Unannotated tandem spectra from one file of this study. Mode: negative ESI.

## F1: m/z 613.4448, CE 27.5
70.0222   2.1, 171.1019   38.0, 172.1052   2.1, 249.2217   2.0, 277.2172   47.7, 278.2202   3.8, 295.2278   100.0, 296.2310   6.9, 317.2096   36.2, 318.2130   2.4, 361.1999   7.8, 613.4442   49.1

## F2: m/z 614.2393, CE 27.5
57.9744   100.0, 59.0125   46.6, 71.0125   56.7, 73.0282   18.7, 83.0603   21.0, 85.0282   22.9, 89.0232   28.2, 99.0075   31.7, 101.0233   29.8, 113.0232   27.1, 161.0445   15.2, 170.0385   38.2, 204.0233   14.1, 247.0782   70.3, 317.1716   66.2, 424.1283   35.5, 449.2143   61.4, 614.2384   42.9

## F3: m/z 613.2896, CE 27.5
71.0127   4.6, 78.9578   66.1, 80.9641   10.6, 94.9797   3.0, 96.9591   62.4, 96.9686   100.0, 116.9275   5.5, 118.9654   6.4, 225.0079   3.1, 232.8963   2.8, 253.0939   4.6, 279.2334   31.2, 291.0391   4.5, 329.2699   3.0, 333.0492   3.4, 351.0614   12.6, 555.2850   16.9, 556.2894   6.1

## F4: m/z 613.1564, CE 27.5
109.0284   34.6, 123.0441   14.4, 151.0395   7.3, 161.0237   10.7, 177.0186   30.2, 189.0187   67.4, 190.0265   14.9, 191.0343   16.0, 203.0341   7.4, 216.0059   10.6, 217.0138   48.9, 219.0294   18.1, 231.0297   14.7, 341.0666   100.0, 342.0701   8.9, 451.1035   94.0, 452.1056   10.9, 613.1561   6.9

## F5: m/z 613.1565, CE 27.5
96.9589   16.5, 109.0284   24.1, 123.0442   14.6, 151.0393   13.6, 177.0187   40.2, 189.0187   63.6, 190.0263   10.6, 191.0342   12.2, 216.0057   8.3, 217.0138   43.9, 219.0294   16.6, 231.0295   15.1, 323.0560   8.6, 341.0668   100.0, 342.0702   7.9, 451.1028   97.9, 452.1066   10.9, 613.1541   18.5

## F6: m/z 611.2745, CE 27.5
59.0124   4.1, 71.0126   4.8, 78.9578   68.4, 79.9559   2.5, 96.9590   89.7, 96.9686   100.0, 98.0237   4.3, 118.9656   5.4, 189.0078   3.1, 225.1136   2.8, 253.0935   4.5, 277.2172   22.9, 278.2195   2.4, 291.0388   6.1, 333.0489   2.8, 351.0617   16.7, 407.1774   4.6, 551.2524   4.6

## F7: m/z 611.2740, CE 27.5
59.0124   5.7, 71.0125   9.1, 78.9847   5.6, 79.9561   10.7, 80.9639   64.1, 85.0282   5.3, 94.9796   15.6, 106.9800   3.9, 122.9750   5.4, 125.0236   3.7, 134.9748   5.1, 148.9905   7.1, 152.9853   8.5, 164.9856   10.2, 206.9965   4.0, 225.0070   19.5, 299.0444   3.9, 611.2739   100.0

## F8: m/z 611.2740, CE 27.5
59.0124   5.7, 71.0125   9.1, 78.9847   5.6, 79.9561   10.7, 80.9639   64.1, 85.0282   5.3, 94.9796   15.6, 106.9800   3.9, 122.9750   5.4, 125.0236   3.7, 134.9748   5.1, 148.9905   7.1, 152.9853   8.5, 164.9856   10.2, 206.9965   4.0, 225.0070   19.5, 299.0444   3.9, 611.2739   100.0

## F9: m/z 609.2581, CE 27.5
59.0126   9.2, 61.9871   8.5, 71.0125   10.9, 78.9847   7.1, 79.9561   13.1, 80.9639   77.6, 85.0282   5.1, 94.9797   15.8, 101.0231   5.5, 122.9748   5.8, 125.0233   4.9, 134.9746   6.0, 148.9907   5.6, 152.9855   7.5, 164.9855   11.1, 211.1333   10.1, 225.0071   19.9, 609.2584   100.0

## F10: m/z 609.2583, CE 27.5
59.0126   10.9, 61.9871   11.8, 71.0125   12.5, 78.9847   6.2, 79.9560   11.4, 80.9640   77.2, 85.0283   6.2, 89.0231   4.5, 94.9796   18.7, 101.0233   6.5, 122.9750   4.6, 125.0234   5.0, 148.9907   6.4, 152.9854   8.7, 164.9855   12.1, 211.1337   12.1, 225.0071   19.1, 609.2585   100.0

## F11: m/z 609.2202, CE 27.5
59.0125   100.0, 71.0126   25.6, 73.0282   12.6, 85.0282   13.5, 89.0232   17.3, 99.0077   12.8, 101.0232   12.5, 113.0232   16.0, 122.0363   7.9, 137.0237   15.0, 151.0027   14.3, 165.0549   17.5, 211.1335   18.9, 285.0409   41.1, 346.1409   7.6, 361.1654   56.4, 564.2728   13.6, 565.2762   26.0

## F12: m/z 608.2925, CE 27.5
59.0125   3.1, 61.9870   100.0

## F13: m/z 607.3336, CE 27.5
59.0125   27.8, 61.9870   4.0, 71.0126   11.4, 73.0281   3.8, 87.0075   4.8, 89.0232   4.2, 96.9591   4.6, 101.0232   7.3, 113.0233   4.3, 151.0392   4.1, 209.1175   10.2, 313.2386   6.5, 343.1548   6.1, 359.2802   100.0, 360.2838   10.3, 385.2599   4.3, 563.3400   4.7, 565.3222   4.1

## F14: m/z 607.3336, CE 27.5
59.0125   20.7, 61.9869   13.3, 71.0125   21.9, 78.9577   8.3, 79.9559   21.3, 80.9639   100.0, 85.0279   9.4, 94.9797   25.0, 101.0231   8.9, 122.9744   12.4, 134.9741   7.8, 148.9897   11.5, 164.9852   13.0, 209.1169   11.6, 211.1330   9.4, 225.0072   24.4, 253.0931   19.2, 311.2230   52.5

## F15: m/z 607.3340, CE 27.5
59.0125   40.9, 61.9870   14.5, 71.0126   20.3, 78.9579   6.8, 79.9561   7.9, 80.9641   23.8, 85.0282   8.4, 89.0232   11.1, 101.0233   16.0, 113.0235   12.1, 165.1276   9.3, 183.1384   15.6, 209.1175   26.4, 211.1328   18.2, 227.1288   30.2, 253.0925   49.9, 293.2120   12.3, 311.2229   100.0

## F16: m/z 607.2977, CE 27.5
59.0125   49.3, 65.0020   18.1, 71.0125   26.4, 83.0125   16.2, 96.9588   12.8, 101.0234   16.2, 107.0128   30.1, 113.0230   13.4, 119.0492   63.1, 125.0233   32.5, 135.0439   19.5, 145.0286   24.3, 151.0027   100.0, 271.0613   54.5, 295.0610   13.3, 313.0722   30.7, 487.1094   32.2, 505.2658   16.9

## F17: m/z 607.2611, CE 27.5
59.0126   100.0, 71.0125   45.4, 73.0282   17.4, 85.0281   14.3, 87.0076   8.7, 89.0232   25.5, 99.0074   24.0, 101.0231   29.0, 113.0231   20.9, 119.0338   7.6, 125.0235   7.9, 138.0313   7.1, 153.0547   7.0, 225.0585   9.3, 431.2272   10.2, 521.2601   21.4, 563.2709   81.7, 564.2755   15.7

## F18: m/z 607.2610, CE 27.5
59.0126   100.0, 71.0124   34.1, 73.0283   15.1, 85.0282   12.6, 89.0232   24.9, 96.9591   8.6, 99.0076   28.5, 101.0233   23.2, 113.0233   16.9, 119.0342   7.3, 161.0447   7.4, 191.0557   10.1, 209.1178   31.9, 397.1336   9.9, 431.2329   8.2, 521.2639   13.0, 563.2704   81.1, 564.2776   13.3

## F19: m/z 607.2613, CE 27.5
59.0125   100.0, 71.0126   52.3, 73.0282   16.3, 85.0281   18.7, 89.0232   40.6, 99.0076   29.2, 101.0233   37.0, 113.0236   22.9, 119.0340   12.3, 125.0236   14.1, 191.0553   13.8, 209.1177   90.5, 227.0708   31.5, 397.1356   29.6, 403.1396   16.0, 415.1450   18.0, 521.2590   10.8, 563.2704   42.7

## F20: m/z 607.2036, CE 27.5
59.0125   100.0, 71.0126   36.3, 73.0281   15.9, 85.0281   15.0, 89.0232   18.1, 96.9590   17.3, 99.0077   18.7, 101.0232   19.6, 113.0232   15.9, 135.0440   11.6, 137.0234   11.0, 151.0390   12.9, 175.0756   11.2, 191.0551   13.5, 329.1388   35.6, 385.1232   12.0, 403.1762   14.2, 563.2704   11.7

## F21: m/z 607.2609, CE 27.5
59.0126   100.0, 71.0126   33.5, 73.0283   17.6, 85.0283   16.4, 89.0232   18.3, 99.0076   32.2, 101.0232   18.8, 113.0235   13.5, 149.0445   7.9, 161.0444   13.8, 191.0552   13.9, 389.2187   8.9, 403.1384   13.8, 431.2288   8.5, 503.2506   17.0, 521.2603   39.4, 563.2712   97.8, 564.2731   20.4

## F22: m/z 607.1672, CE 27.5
59.0125   17.5, 65.0020   16.7, 71.0126   8.3, 83.0126   11.9, 93.0335   6.7, 107.0128   26.0, 119.0492   49.4, 125.0234   24.6, 145.0287   24.6, 151.0028   100.0, 165.0185   6.0, 177.0186   6.6, 227.0710   20.5, 271.0614   55.6, 313.0718   5.7, 445.1141   6.7, 487.1096   29.7, 607.1671   71.8

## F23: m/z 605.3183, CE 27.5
59.0126   72.8, 61.9870   32.4, 71.0126   24.6, 75.0075   8.2, 85.0283   9.2, 89.0233   12.0, 101.0234   23.8, 109.0651   10.7, 163.1125   9.2, 165.1277   8.2, 207.1019   13.4, 209.1169   26.0, 211.1328   8.1, 247.2062   12.4, 253.0923   35.7, 291.1968   82.1, 309.2072   100.0, 397.1346   8.5

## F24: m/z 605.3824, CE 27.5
59.0124   2.0, 121.1013   8.8, 125.0961   4.3, 185.1176   6.8, 197.1183   2.0, 207.0996   5.3, 245.1913   8.4, 291.1968   31.6, 292.1999   2.2, 313.1786   100.0, 314.1823   8.3

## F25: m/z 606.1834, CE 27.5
58.0285   5.8, 59.0125   8.0, 71.0126   6.2, 123.0441   13.2, 137.0235   39.1, 147.0439   4.8, 151.0392   46.4, 152.0470   40.5, 167.0703   5.3, 193.0500   6.3, 195.0291   6.2, 196.0371   100.0, 206.0816   8.3, 211.0606   49.1, 355.1032   9.9, 373.1129   6.6, 503.1559   33.6, 562.1918   32.4

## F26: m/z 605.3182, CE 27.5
59.0125   43.3, 71.0124   13.7, 89.0228   6.6, 100.0390   5.2, 101.0235   10.5, 165.1285   7.3, 227.1285   6.4, 253.0916   39.9, 291.1965   46.6, 309.2072   100.0, 394.1488   6.4, 414.8087   6.1, 451.9278   6.3, 467.3810   6.5, 563.3567   7.0

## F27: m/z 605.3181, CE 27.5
59.0125   42.2, 71.0124   8.1, 75.0075   17.1, 83.0126   5.5, 89.0232   10.2, 101.0236   9.9, 113.0232   4.0, 125.0959   5.1, 165.1278   9.1, 209.1176   36.0, 247.2068   8.5, 253.0926   33.5, 265.2160   4.5, 291.1969   61.2, 292.1998   4.6, 309.2072   100.0, 310.2108   10.6, 545.2944   4.0

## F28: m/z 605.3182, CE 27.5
50.0098   2.1, 59.0123   3.1, 60.9915   2.5, 62.9846   2.0, 68.9479   2.3, 78.9578   6.6, 87.0076   5.4, 88.0027   13.4, 88.9869   17.7, 89.0232   100.0, 131.0498   2.2, 147.1507   2.3, 167.0111   3.3, 175.9592   2.5, 230.0366   2.6, 239.2048   2.3, 545.2173   3.9, 594.5969   2.5

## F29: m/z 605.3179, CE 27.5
57.0333   7.7, 59.0125   80.4, 61.9871   10.1, 71.0126   20.2, 89.0232   10.1, 101.0234   8.9, 151.1121   18.0, 165.1278   31.0, 181.1223   22.2, 191.1067   10.5, 209.1178   100.0, 227.1283   22.8, 253.0931   38.8, 265.2164   24.3, 291.1969   11.5, 309.2069   56.2, 445.2076   24.5, 545.3004   7.3

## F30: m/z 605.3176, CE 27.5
59.0125   3.5, 60.9917   3.2, 87.0075   6.2, 88.0028   12.3, 88.9869   16.3, 89.0232   100.0, 279.2339   2.5

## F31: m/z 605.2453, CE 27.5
59.0125   100.0, 71.0126   41.4, 73.0282   17.0, 85.0283   14.2, 89.0233   23.1, 99.0076   33.6, 101.0232   25.9, 113.0232   20.6, 119.0340   8.4, 125.0234   7.7, 149.0446   10.8, 161.0447   8.2, 191.0554   14.9, 387.2035   14.3, 429.2148   14.8, 519.2426   18.3, 561.2549   81.9, 562.2562   11.9

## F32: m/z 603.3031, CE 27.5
59.0125   3.8, 87.0074   7.2, 88.0028   8.5, 88.9868   10.3, 89.0232   100.0, 277.2171   2.0

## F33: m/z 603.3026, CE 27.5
59.0125   2.4, 60.9917   2.6, 78.9578   2.5, 87.0075   5.9, 88.0029   13.9, 88.9869   15.7, 89.0232   100.0

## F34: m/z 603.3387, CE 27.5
59.0125   52.0, 71.0126   52.9, 72.9918   3.7, 83.0126   6.5, 85.0283   9.1, 87.0076   17.7, 89.0232   51.0, 101.0233   25.0, 113.0234   24.2, 119.0339   18.0, 143.0341   7.6, 161.0447   8.3, 179.0554   18.7, 279.2329   100.0, 280.2366   7.9, 293.2487   9.2, 323.0982   10.5, 341.1089   37.0

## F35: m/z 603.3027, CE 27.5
59.0125   86.9, 71.0126   26.2, 89.0231   17.6, 97.0648   15.8, 101.0232   26.3, 113.0232   11.6, 151.1118   13.9, 165.1276   14.1, 181.1220   11.6, 209.1179   60.5, 211.1329   13.3, 227.1282   19.2, 245.1908   15.4, 253.0931   67.7, 263.2013   26.9, 289.1809   31.9, 307.1917   100.0, 445.2071   21.2

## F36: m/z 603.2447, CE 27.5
59.0125   6.7, 71.0125   10.1, 73.0281   4.0, 85.0282   2.8, 89.0232   4.4, 99.0076   11.2, 101.0232   5.7, 107.0492   5.1, 113.0234   4.1, 119.0491   93.9, 120.0524   3.2, 166.0262   2.7, 189.0914   100.0, 190.0948   5.5, 203.1069   10.1, 309.1495   60.9, 310.1530   5.8, 603.2446   35.6

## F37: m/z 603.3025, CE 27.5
59.0125   62.8, 71.0126   11.8, 89.0233   12.3, 101.0233   13.1, 119.0490   5.6, 161.0447   6.5, 169.1227   7.2, 171.1017   11.2, 185.1180   7.8, 191.1437   7.1, 209.1176   18.7, 211.1338   5.4, 245.1900   15.2, 253.0930   36.7, 289.1810   100.0, 290.1859   11.5, 307.1916   67.5, 603.3005   7.6

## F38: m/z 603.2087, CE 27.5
59.0125   100.0, 71.0125   38.5, 73.0281   33.6, 83.0130   12.3, 85.0282   12.2, 89.0232   8.7, 101.0232   34.1, 113.0233   13.6, 119.0490   29.0, 137.0233   13.2, 161.0242   9.4, 161.0445   8.2, 191.0563   8.6, 202.0622   6.9, 215.0700   14.9, 217.0869   28.9, 337.1444   40.4, 399.1080   9.4

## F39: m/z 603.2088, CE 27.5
59.0125   85.2, 70.0723   23.2, 71.0126   17.4, 73.0281   12.7, 85.0282   13.6, 91.0542   16.4, 99.0078   20.2, 101.0231   16.1, 109.0285   30.3, 113.0235   11.5, 121.0285   46.6, 135.0442   100.0, 147.0440   12.9, 171.1018   12.3, 189.0919   20.3, 217.0863   25.6, 355.1554   60.4, 559.2141   18.5

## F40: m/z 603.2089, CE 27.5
59.0125   100.0, 71.0125   33.6, 73.0282   38.2, 83.0125   12.0, 93.0333   13.6, 101.0233   30.3, 113.0232   9.2, 119.0490   12.5, 135.0438   5.6, 137.0237   28.5, 161.0440   9.2, 196.0358   8.0, 211.0594   6.9, 217.0866   7.0, 337.1444   6.5, 483.2924   9.2, 501.3016   5.1, 559.2120   7.8

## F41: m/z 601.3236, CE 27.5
59.0126   2.7, 87.0076   100.0, 88.0028   9.2, 277.2174   8.9

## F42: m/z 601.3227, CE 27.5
59.0125   52.4, 71.0125   58.4, 73.0283   8.9, 83.0126   13.6, 85.0282   16.2, 87.0076   63.6, 89.0231   45.1, 101.0232   37.3, 113.0233   38.9, 119.0340   17.1, 161.0447   15.3, 179.0552   20.0, 277.2172   100.0, 278.2210   10.4, 291.2330   22.6, 319.2267   8.4, 323.0985   11.6, 341.1090   48.3

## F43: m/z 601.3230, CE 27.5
59.0125   70.7, 71.0125   60.5, 72.9918   4.3, 83.0126   6.6, 85.0282   10.6, 87.0075   19.5, 89.0232   58.0, 101.0232   28.9, 113.0233   29.2, 119.0339   21.4, 143.0340   8.7, 161.0446   9.5, 179.0553   19.5, 277.2171   100.0, 278.2205   10.3, 291.2327   8.2, 323.0982   11.3, 341.1087   39.5

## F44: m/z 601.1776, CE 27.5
59.0126   6.2, 69.9500   4.1, 71.0125   3.0, 93.0334   58.1, 94.0368   2.3, 96.9588   2.6, 99.0077   3.8, 137.0235   100.0, 138.0267   3.6

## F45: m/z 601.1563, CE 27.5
59.0125   100.0, 71.0125   36.9, 73.0282   23.3, 83.0127   11.2, 85.0283   10.3, 99.0074   11.4, 101.0234   19.6, 113.0233   15.9, 119.0493   9.3, 121.0283   15.6, 133.0284   12.4, 171.1016   19.0, 211.1337   13.6, 243.0658   44.6, 335.0928   20.5, 353.1024   16.7, 519.1492   9.8, 559.1410   13.5

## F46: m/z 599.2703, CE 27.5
59.0125   100.0, 71.0124   8.7, 73.0283   5.3, 85.0283   3.1, 89.0231   10.0, 99.0077   11.5, 101.0232   3.8, 108.0208   3.8, 113.0232   3.2, 125.0229   3.4, 137.0235   3.1, 149.0448   8.2, 171.1021   11.1, 191.0549   3.4, 200.0477   16.6, 209.1181   8.3, 327.1246   11.0, 336.1243   37.4

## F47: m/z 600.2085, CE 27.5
59.0125   100.0, 128.0341   2.5, 143.0453   3.8, 171.1014   4.3, 200.0473   9.7, 211.1339   3.1, 254.0777   2.6, 272.0885   3.3, 336.1241   15.7, 337.1287   2.2

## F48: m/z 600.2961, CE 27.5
58.0285   12.0, 74.0235   27.8, 86.0234   11.9, 99.0552   24.9, 109.0397   5.7, 128.0343   76.6, 135.0555   6.3, 143.0453   94.9, 146.0450   10.9, 167.0818   5.8, 179.0457   25.9, 210.0878   22.5, 254.0780   56.9, 272.0889   100.0, 327.2005   8.0, 471.2554   6.1, 582.2852   7.1, 600.2963   40.1

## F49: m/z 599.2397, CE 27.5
58.0285   16.5, 59.0125   15.4, 74.0235   36.5, 86.0234   13.0, 96.9590   11.4, 99.0553   31.4, 128.0343   79.2, 143.0453   100.0, 179.0456   24.9, 210.0876   24.5, 222.0953   14.2, 240.1060   17.8, 254.0780   49.8, 272.0888   88.1, 326.1425   26.3, 470.1965   21.3, 581.2279   14.8, 599.2399   90.9

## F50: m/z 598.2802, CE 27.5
58.0285   16.6, 74.0235   31.0, 86.0235   12.0, 87.0551   5.9, 99.0552   27.0, 109.0396   6.5, 128.0343   76.4, 135.0553   8.7, 143.0452   100.0, 146.0452   9.9, 171.1019   6.9, 179.0455   24.8, 210.0878   23.7, 254.0780   56.8, 272.0887   96.1, 325.1847   6.7, 580.2680   6.1, 598.2796   35.8

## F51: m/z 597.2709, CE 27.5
74.0234   19.1, 125.0234   96.6, 128.0343   44.8, 137.0235   100.0, 143.0452   64.9, 146.0359   35.7, 165.0185   91.2, 167.0341   41.5, 174.0314   28.9, 179.0466   16.7, 210.0877   16.3, 215.1071   28.0, 215.1283   16.1, 254.0777   38.1, 272.0888   57.7, 381.1345   26.0, 459.2401   15.5, 597.2709   99.6

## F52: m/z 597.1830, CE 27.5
59.0125   13.9, 83.0126   8.6, 109.0285   10.0, 123.0442   16.1, 125.0234   13.7, 139.0390   11.6, 167.0342   36.6, 179.0342   10.0, 209.0454   24.5, 239.0554   13.7, 315.0873   17.2, 357.0980   100.0, 358.1014   11.4, 387.1086   77.9, 388.1128   9.6, 417.1186   23.1, 459.1292   11.3, 477.1403   15.9

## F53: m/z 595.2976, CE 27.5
59.0125   100.0, 71.0126   41.5, 72.9918   4.6, 73.0282   11.4, 83.0127   5.5, 85.0282   16.9, 89.0232   12.5, 96.9592   8.1, 99.0077   7.0, 101.0232   21.1, 113.0232   13.0, 121.0285   7.6, 125.0234   10.7, 161.0449   10.9, 373.2235   5.4, 385.0927   5.0, 535.2755   73.9, 536.2808   11.8

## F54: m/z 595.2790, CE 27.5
59.0125   3.2, 71.0126   7.1, 78.9846   5.2, 79.9560   10.5, 80.9639   66.3, 87.0075   3.2, 94.9797   18.0, 101.0232   3.9, 106.9794   3.4, 122.9748   5.5, 125.0232   3.7, 134.9750   4.1, 148.9904   6.1, 152.9854   7.4, 164.9855   10.5, 206.9960   2.9, 225.0069   19.8, 595.2793   100.0

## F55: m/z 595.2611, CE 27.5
59.0126   52.2, 61.9871   6.3, 71.0126   14.4, 73.0283   5.9, 85.0283   8.2, 87.0440   100.0, 89.0232   5.9, 93.0334   3.4, 96.9590   3.5, 99.0072   3.3, 101.0232   5.4, 125.0238   3.0, 191.0559   3.6, 193.0859   3.5, 194.9755   9.9, 377.2145   4.1, 509.2603   16.3, 551.2714   37.2

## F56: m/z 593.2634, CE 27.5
59.0125   3.6, 71.0125   7.1, 78.9847   5.2, 79.9561   33.4, 80.9639   57.7, 85.0280   2.8, 94.9797   13.4, 101.0233   2.6, 106.9795   2.7, 122.9748   5.5, 134.9746   3.9, 148.9906   5.5, 152.9856   7.2, 164.9854   9.9, 206.9966   3.5, 225.0068   19.8, 299.0431   3.1, 593.2631   100.0

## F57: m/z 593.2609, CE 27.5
59.0125   40.7, 71.0126   40.1, 73.0282   16.2, 85.0284   12.6, 89.0232   12.6, 93.0335   10.8, 99.0077   18.7, 101.0232   20.9, 106.0413   21.1, 113.0234   19.8, 149.0599   100.0, 161.0447   23.3, 175.1121   45.0, 242.0584   13.1, 257.0816   27.2, 281.1548   43.0, 443.1559   92.9, 575.2490   32.9

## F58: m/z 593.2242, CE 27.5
59.0125   100.0, 71.0126   56.0, 73.0282   49.3, 83.0126   16.9, 85.0283   14.8, 89.0232   18.5, 96.9590   14.0, 101.0233   45.7, 113.0234   28.4, 125.0234   8.1, 135.0443   8.0, 137.0235   14.3, 161.0447   12.4, 175.0393   9.3, 311.0921   8.6, 371.1499   56.0, 389.1611   15.7, 533.2026   8.9

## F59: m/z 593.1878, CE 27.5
59.0125   11.8, 71.0126   7.0, 81.0333   10.8, 89.0232   4.3, 99.0076   6.3, 101.0232   4.0, 107.0126   7.6, 108.0206   4.0, 113.0233   5.1, 123.0076   5.3, 151.0027   16.5, 242.0581   57.0, 243.0646   8.9, 257.0817   100.0, 258.0849   6.8, 443.1571   3.8, 551.1770   12.9, 593.1869   10.8

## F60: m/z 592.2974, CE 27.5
61.9870   100.0

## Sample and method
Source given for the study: Artocarpus heterophyllus
Acquired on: Q Exactive
Study: Reference metabolome of Artocarpus heterophyllus, several tissues, redundant spectra removed
